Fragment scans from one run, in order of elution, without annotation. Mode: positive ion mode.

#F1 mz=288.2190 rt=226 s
mass/charge:
270.191, 159.071, 286.183, 271.194, 184.078, 160.078, 147.069, 198.094, 172.081, 175.069, 183.067, 185.082, 176.074, 144.047
I:
100, 52, 25, 20, 13, 10, 10, 9, 9, 9, 7, 6, 5, 5

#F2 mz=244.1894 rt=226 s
mass/charge:
159.073, 172.078, 184.080, 160.072, 146.066, 175.066, 242.159, 147.069, 185.084, 186.088, 173.087, 145.059, 132.037, 158.056
I:
100, 65, 40, 32, 29, 21, 19, 17, 16, 12, 11, 11, 10, 9

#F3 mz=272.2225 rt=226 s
mass/charge:
270.190, 159.072, 184.081, 172.080, 185.085, 160.075, 173.081, 186.093, 168.086, 215.131, 198.093, 188.074, 144.058, 175.069
I:
100, 83, 59, 37, 28, 12, 12, 11, 6, 4, 4, 4, 4, 4

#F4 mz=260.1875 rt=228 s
mass/charge:
159.071, 175.067, 186.093, 172.080, 147.071, 162.059, 188.074, 158.064, 160.075, 198.095, 176.069, 184.076, 146.066, 258.159
I:
100, 100, 35, 29, 28, 23, 21, 18, 16, 16, 15, 14, 13, 11

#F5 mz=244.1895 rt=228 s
mass/charge:
159.073, 172.081, 185.087, 184.081, 242.157, 160.079, 173.084, 146.066, 175.071, 186.092, 168.086, 110.081, 183.083, 198.084
I:
100, 54, 30, 28, 21, 13, 11, 9, 8, 7, 7, 7, 6, 6

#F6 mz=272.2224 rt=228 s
mass/charge:
270.192, 159.072, 184.079, 172.079, 185.085, 173.082, 168.084, 130.068, 186.092, 175.069, 145.060, 198.099, 146.065, 176.070
I:
100, 84, 81, 66, 26, 21, 15, 14, 13, 12, 7, 7, 6, 6

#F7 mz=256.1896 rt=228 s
mass/charge:
198.095, 184.079, 159.072, 186.064, 183.068, 158.061, 162.059, 172.079, 185.089, 196.078, 175.074, 156.079, 199.099, 146.071
I:
100, 92, 64, 45, 35, 26, 26, 26, 25, 23, 19, 18, 18, 17

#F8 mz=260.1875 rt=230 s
mass/charge:
175.068, 159.071, 188.075, 147.071, 176.071, 158.066, 162.057, 186.089, 198.094, 172.079, 146.063, 258.154, 160.076, 189.082
I:
100, 52, 22, 21, 18, 14, 14, 13, 12, 12, 11, 10, 8, 8

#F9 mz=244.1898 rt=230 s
mass/charge:
159.071, 184.080, 242.158, 185.086, 172.078, 160.076, 186.091, 168.084, 146.066, 173.085, 167.075, 202.089, 175.066, 86.875
I:
100, 65, 58, 43, 30, 13, 7, 7, 6, 6, 6, 4, 4, 4

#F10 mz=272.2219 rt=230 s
mass/charge:
159.072, 270.187, 184.080, 172.080, 185.086, 186.085, 160.078, 173.089, 198.096, 175.067, 168.081, 188.077, 158.069, 130.074
I:
100, 96, 67, 60, 53, 21, 15, 15, 13, 8, 8, 7, 7, 6

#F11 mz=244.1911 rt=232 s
mass/charge:
159.072, 172.079, 160.077, 173.084, 186.063, 158.061, 130.069, 184.081, 242.160
I:
100, 34, 14, 8, 6, 6, 5, 3, 2

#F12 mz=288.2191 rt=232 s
mass/charge:
159.070, 286.184, 198.095, 175.066, 184.079, 188.075, 200.071, 186.077, 172.081, 158.065, 160.078, 240.136, 270.189, 199.093
I:
100, 65, 50, 46, 39, 28, 25, 21, 19, 19, 18, 17, 16, 13

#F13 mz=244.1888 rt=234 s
mass/charge:
159.072, 172.080, 186.059, 175.070, 158.062, 202.090, 160.080, 185.085, 70.069, 184.083, 200.076, 146.078, 173.087, 196.069
I:
100, 23, 18, 11, 10, 9, 8, 8, 5, 5, 5, 5, 4, 4

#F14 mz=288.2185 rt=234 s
mass/charge:
286.183, 159.070, 175.067, 184.078, 188.074, 160.075, 162.059, 270.182, 158.064, 198.098, 183.072, 173.085, 174.060, 146.069
I:
100, 64, 58, 55, 40, 30, 28, 25, 24, 18, 14, 13, 13, 12

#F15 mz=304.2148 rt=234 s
mass/charge:
286.184, 159.070, 175.066, 198.093, 287.190, 176.077, 199.092, 188.069, 302.179, 284.169, 162.056, 184.082, 186.087, 158.057
I:
100, 27, 17, 16, 15, 14, 10, 9, 8, 7, 6, 6, 6, 5

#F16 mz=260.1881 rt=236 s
mass/charge:
159.072, 175.067, 186.094, 172.079, 162.058, 147.071, 160.075, 176.071, 158.063, 188.076, 146.063, 187.095, 173.085, 200.110
I:
100, 68, 44, 30, 24, 15, 14, 14, 13, 11, 10, 8, 5, 5

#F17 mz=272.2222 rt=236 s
mass/charge:
270.188, 159.073, 184.079, 172.080, 185.086, 173.083, 186.090, 198.097, 160.075, 169.093, 158.065, 157.090, 187.065, 145.057
I:
100, 76, 60, 39, 31, 10, 10, 8, 7, 6, 5, 4, 4, 4

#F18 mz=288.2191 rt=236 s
mass/charge:
175.067, 286.182, 159.072, 188.075, 158.063, 198.092, 184.080, 186.085, 162.058, 185.086, 146.061, 160.075, 183.068, 176.068
I:
100, 76, 67, 39, 38, 31, 30, 30, 29, 29, 27, 22, 18, 17

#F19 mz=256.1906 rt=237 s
mass/charge:
159.070, 172.075, 175.069, 147.072, 130.067, 146.063, 188.071, 214.119, 158.063, 174.058, 156.085, 211.074, 189.086, 168.094
I:
100, 83, 65, 29, 25, 20, 20, 19, 16, 15, 15, 13, 12, 11

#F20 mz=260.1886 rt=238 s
mass/charge:
159.073, 175.067, 186.096, 172.079, 162.059, 147.072, 188.074, 158.065, 176.072, 160.075, 146.064, 130.068, 214.125, 173.085
I:
100, 85, 55, 33, 32, 16, 16, 14, 14, 13, 9, 7, 6, 5

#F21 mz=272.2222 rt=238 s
mass/charge:
270.188, 159.072, 184.079, 172.080, 185.086, 173.089, 160.079, 186.097, 175.066, 200.104, 199.107, 198.092, 188.080, 146.066
I:
100, 93, 75, 55, 43, 20, 15, 12, 11, 9, 8, 7, 6, 5

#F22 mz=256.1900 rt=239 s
mass/charge:
186.060, 159.072, 185.089, 172.078, 175.067, 184.085, 188.072, 162.060, 200.071, 146.071, 110.074, 174.054, 176.070, 147.074
I:
100, 57, 45, 43, 43, 40, 39, 26, 19, 17, 16, 16, 15, 14

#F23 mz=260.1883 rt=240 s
mass/charge:
175.067, 159.071, 188.076, 147.071, 176.071, 146.064, 186.088, 258.184, 172.079, 189.081, 174.055, 160.073, 162.058
I:
100, 18, 18, 17, 15, 11, 7, 5, 4, 4, 3, 3, 3

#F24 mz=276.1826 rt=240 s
mass/charge:
274.187, 175.067, 202.087, 172.088, 147.068, 146.068, 176.069, 189.081, 160.076, 188.078, 173.083, 174.081, 162.066, 273.215
I:
100, 87, 25, 14, 13, 11, 11, 10, 8, 8, 7, 6, 5, 5

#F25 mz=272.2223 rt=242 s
mass/charge:
270.190, 159.073, 184.081, 172.079, 185.085, 175.067, 160.078, 186.094, 173.082, 198.095, 183.072, 187.097, 168.084, 202.094
I:
100, 100, 60, 39, 35, 25, 23, 20, 14, 9, 7, 6, 6, 5

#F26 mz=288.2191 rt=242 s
mass/charge:
286.184, 175.068, 159.072, 186.061, 172.078, 198.096, 188.073, 162.056, 184.080, 160.077, 183.069, 146.063, 200.078, 226.125
I:
100, 79, 77, 44, 42, 29, 28, 25, 20, 18, 15, 15, 14, 12

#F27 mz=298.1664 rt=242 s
mass/charge:
296.206, 159.070, 172.079, 160.076, 197.089, 269.981, 117.104, 184.085, 173.086, 174.088, 185.086, 196.088, 200.107, 209.087
I:
100, 85, 77, 68, 33, 31, 30, 29, 27, 24, 23, 23, 23, 23

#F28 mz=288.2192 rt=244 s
mass/charge:
286.182, 175.067, 159.071, 162.058, 198.097, 188.076, 158.065, 183.073, 184.080, 172.079, 199.101, 146.064, 270.182, 160.075
I:
100, 66, 56, 32, 29, 20, 17, 15, 15, 14, 14, 13, 12, 12

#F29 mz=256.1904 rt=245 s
mass/charge:
175.066, 186.059, 146.061, 184.080, 188.073, 147.069, 157.090, 176.070, 185.087, 159.072, 173.089, 172.073, 198.093, 200.094
I:
100, 65, 27, 26, 18, 16, 13, 12, 9, 9, 9, 9, 8, 7

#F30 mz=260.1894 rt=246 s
mass/charge:
175.068, 188.075, 147.072, 146.065, 176.070, 189.080, 133.057, 148.075, 162.058, 130.069
I:
100, 26, 21, 18, 15, 5, 3, 2, 2, 2

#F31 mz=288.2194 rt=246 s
mass/charge:
286.186, 175.066, 159.071, 198.095, 184.080, 188.077, 158.065, 162.061, 212.113, 147.072, 186.083, 172.078, 183.068, 146.064
I:
100, 91, 87, 45, 26, 24, 24, 22, 22, 21, 20, 19, 14, 14

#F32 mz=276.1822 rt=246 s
mass/charge:
274.186, 175.066, 188.075, 159.076, 273.208, 147.070, 186.095, 160.075, 176.067, 146.066, 203.094, 191.059, 230.120, 158.066
I:
100, 75, 35, 23, 20, 19, 11, 10, 9, 7, 7, 7, 6, 6

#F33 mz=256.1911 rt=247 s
mass/charge:
175.067, 186.057, 159.070, 147.072, 184.075, 185.083, 146.063, 188.072, 172.078, 130.067, 174.058, 160.080, 119.078, 78.057
I:
100, 43, 27, 15, 15, 13, 13, 11, 11, 8, 6, 5, 4, 4

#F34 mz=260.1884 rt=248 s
mass/charge:
175.067, 188.075, 147.071, 176.071, 146.063, 258.186, 189.079, 186.058, 159.070, 148.077, 104.053
I:
100, 22, 19, 11, 10, 5, 4, 4, 4, 2, 2

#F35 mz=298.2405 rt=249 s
mass/charge:
159.069, 172.082, 186.096, 173.092, 160.073, 158.066, 184.081, 225.107, 214.953, 185.089, 296.215, 239.080, 260.174, 183.100
I:
100, 30, 25, 20, 19, 12, 10, 10, 9, 8, 8, 7, 7, 7

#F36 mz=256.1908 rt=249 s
mass/charge:
175.067, 186.061, 159.072, 184.079, 185.087, 168.086, 172.085, 147.070, 188.075, 146.066, 158.058, 198.090, 201.080, 187.063
I:
100, 54, 44, 44, 26, 19, 19, 15, 15, 12, 9, 9, 9, 8

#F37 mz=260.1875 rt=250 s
mass/charge:
175.067, 147.071, 258.186, 159.071, 146.064, 188.073, 176.069, 186.059, 172.078, 189.079, 162.058, 158.064, 190.089, 148.079
I:
100, 20, 16, 15, 15, 14, 11, 9, 7, 5, 3, 2, 2, 2

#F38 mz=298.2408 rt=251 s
mass/charge:
159.070, 172.077, 296.197, 199.098, 214.101, 130.074, 173.080, 200.102, 198.101, 210.098, 147.076, 184.071, 160.076, 226.179
I:
100, 84, 44, 22, 20, 20, 20, 19, 18, 17, 16, 16, 16, 15

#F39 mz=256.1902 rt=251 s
mass/charge:
186.058, 159.070, 175.067, 172.078, 146.062, 160.076, 130.065, 176.070, 200.071, 184.093, 188.071, 202.086, 97.055, 173.093
I:
100, 96, 64, 32, 18, 16, 15, 15, 13, 11, 11, 10, 10, 10

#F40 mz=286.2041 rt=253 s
mass/charge:
159.071, 198.094, 184.080, 175.068, 162.058, 186.061, 172.080, 158.063, 183.072, 188.075, 160.077, 185.085, 176.074, 146.065
I:
100, 70, 67, 56, 31, 30, 28, 26, 26, 22, 15, 15, 14, 12

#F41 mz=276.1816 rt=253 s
mass/charge:
175.067, 274.186, 188.075, 159.072, 147.070, 273.207, 172.076, 176.072, 146.063, 202.092, 173.083, 203.094, 160.076, 186.093
I:
100, 88, 24, 22, 13, 12, 12, 10, 9, 8, 8, 6, 6, 6

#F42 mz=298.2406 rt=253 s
mass/charge:
172.079, 159.072, 296.198, 160.076, 186.092, 214.115, 145.062, 184.080, 228.151, 198.100, 202.087, 199.103, 183.070, 173.080
I:
100, 91, 56, 27, 21, 15, 15, 13, 13, 12, 12, 12, 11, 11

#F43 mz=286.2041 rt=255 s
mass/charge:
159.072, 198.095, 184.081, 175.068, 186.069, 172.083, 284.205, 158.065, 188.076, 162.060, 173.088, 185.085, 199.100, 183.070
I:
100, 84, 47, 45, 39, 27, 24, 24, 23, 21, 19, 19, 17, 15

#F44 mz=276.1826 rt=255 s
mass/charge:
274.186, 175.067, 273.208, 159.074, 186.094, 160.076, 188.076, 147.076, 176.071, 230.118, 202.091, 162.057, 189.081, 172.084
I:
100, 34, 16, 14, 10, 8, 7, 7, 6, 4, 4, 4, 4, 4

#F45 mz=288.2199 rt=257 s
mass/charge:
159.072, 286.186, 175.067, 198.096, 184.078, 162.060, 158.065, 172.080, 199.101, 183.071, 176.074, 160.080, 188.074, 185.085
I:
100, 94, 63, 39, 35, 29, 25, 18, 18, 16, 16, 13, 12, 11

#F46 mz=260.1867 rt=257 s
mass/charge:
175.067, 186.058, 258.155, 188.074, 147.070, 176.071, 187.065, 146.063, 174.061, 159.070, 130.073, 184.076, 104.059, 200.085
I:
100, 47, 36, 24, 24, 18, 11, 11, 11, 8, 5, 4, 4, 4

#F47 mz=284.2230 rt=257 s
mass/charge:
159.072, 198.096, 184.079, 175.065, 158.064, 172.076, 186.061, 183.072, 162.059, 188.073, 185.086, 226.132, 160.078, 212.113
I:
100, 78, 71, 55, 48, 47, 41, 33, 30, 29, 26, 20, 18, 16

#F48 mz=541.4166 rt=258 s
mass/charge:
270.191, 272.204, 271.198, 273.203, 268.180, 327.007, 183.074, 446.111, 286.185, 287.194, 361.096, 172.076, 326.235, 274.203
I:
100, 70, 18, 16, 4, 3, 3, 2, 2, 2, 2, 2, 2, 2

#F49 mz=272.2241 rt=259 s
mass/charge:
270.191, 159.072, 184.080, 172.080, 185.086, 160.076, 186.091, 168.085, 173.085, 198.094, 175.067, 158.065, 199.107, 130.069
I:
100, 81, 49, 39, 37, 14, 12, 8, 7, 6, 5, 3, 2, 2

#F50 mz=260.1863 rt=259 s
mass/charge:
175.067, 258.153, 186.059, 188.074, 176.069, 146.067, 187.064, 147.073, 189.082, 159.068, 174.063, 202.090, 168.085, 161.045
I:
100, 35, 32, 27, 22, 16, 12, 11, 7, 6, 5, 5, 3, 3

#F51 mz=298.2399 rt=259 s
mass/charge:
159.074, 172.080, 173.088, 174.053, 296.210, 158.058, 184.071, 185.083, 145.058, 198.098, 226.122, 160.075, 184.137, 143.085
I:
100, 65, 24, 18, 17, 17, 13, 11, 11, 10, 10, 9, 9, 8

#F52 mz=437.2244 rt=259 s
mass/charge:
307.012, 217.089, 303.104, 359.124, 220.181, 284.854, 310.170, 335.324, 371.170, 211.157, 434.816
I:
100, 91, 86, 79, 74, 70, 65, 51, 49, 44, 33

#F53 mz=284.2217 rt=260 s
mass/charge:
198.095, 159.073, 175.066, 184.080, 172.081, 186.061, 183.073, 188.072, 146.064, 174.061, 156.083, 162.058, 147.069, 185.086
I:
100, 74, 71, 51, 42, 30, 24, 20, 19, 19, 18, 17, 14, 14

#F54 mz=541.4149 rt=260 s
mass/charge:
270.189, 272.206, 271.190, 273.214, 393.250, 274.187, 172.076, 274.789, 314.134, 159.070, 110.074, 173.114, 216.948, 269.217
I:
100, 63, 22, 9, 5, 3, 3, 2, 2, 2, 2, 2, 2, 2

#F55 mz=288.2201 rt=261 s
mass/charge:
159.072, 286.186, 175.067, 162.058, 198.096, 158.064, 184.081, 172.080, 186.089, 160.076, 146.064, 188.074, 185.084, 176.069
I:
100, 70, 60, 39, 37, 31, 28, 26, 20, 18, 15, 13, 12, 12

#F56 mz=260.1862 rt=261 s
mass/charge:
175.067, 186.058, 176.071, 188.073, 146.066, 258.156, 147.072, 162.058, 202.096, 187.059, 143.955, 174.059, 119.078, 200.093
I:
100, 29, 21, 20, 17, 15, 14, 10, 7, 6, 5, 4, 4, 4

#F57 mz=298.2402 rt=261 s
mass/charge:
159.072, 172.081, 173.082, 184.079, 296.209, 210.095, 158.066, 286.179, 183.068, 211.092, 214.122, 174.060, 198.078, 212.111
I:
100, 81, 24, 20, 16, 14, 12, 11, 11, 10, 8, 6, 6, 6

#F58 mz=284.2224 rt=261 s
mass/charge:
198.096, 184.080, 159.072, 186.061, 172.079, 175.067, 188.073, 158.063, 183.071, 212.112, 240.145, 162.059, 146.065, 226.126
I:
100, 84, 61, 44, 31, 28, 27, 27, 25, 23, 23, 22, 21, 17

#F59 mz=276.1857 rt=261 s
mass/charge:
274.187, 175.067, 147.071, 273.212, 176.070, 188.074, 189.080, 146.063, 202.091
I:
100, 50, 10, 9, 7, 6, 3, 3, 3

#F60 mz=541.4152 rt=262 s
mass/charge:
270.188, 272.208, 273.209, 271.185, 185.089, 268.162, 314.349, 335.021, 367.116, 150.052, 162.058, 294.193, 350.085, 198.101
I:
100, 85, 17, 10, 6, 5, 5, 5, 4, 4, 3, 3, 3, 3

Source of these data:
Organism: Pseudomonas aeruginosa
Acquired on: microTOF LC
Sample: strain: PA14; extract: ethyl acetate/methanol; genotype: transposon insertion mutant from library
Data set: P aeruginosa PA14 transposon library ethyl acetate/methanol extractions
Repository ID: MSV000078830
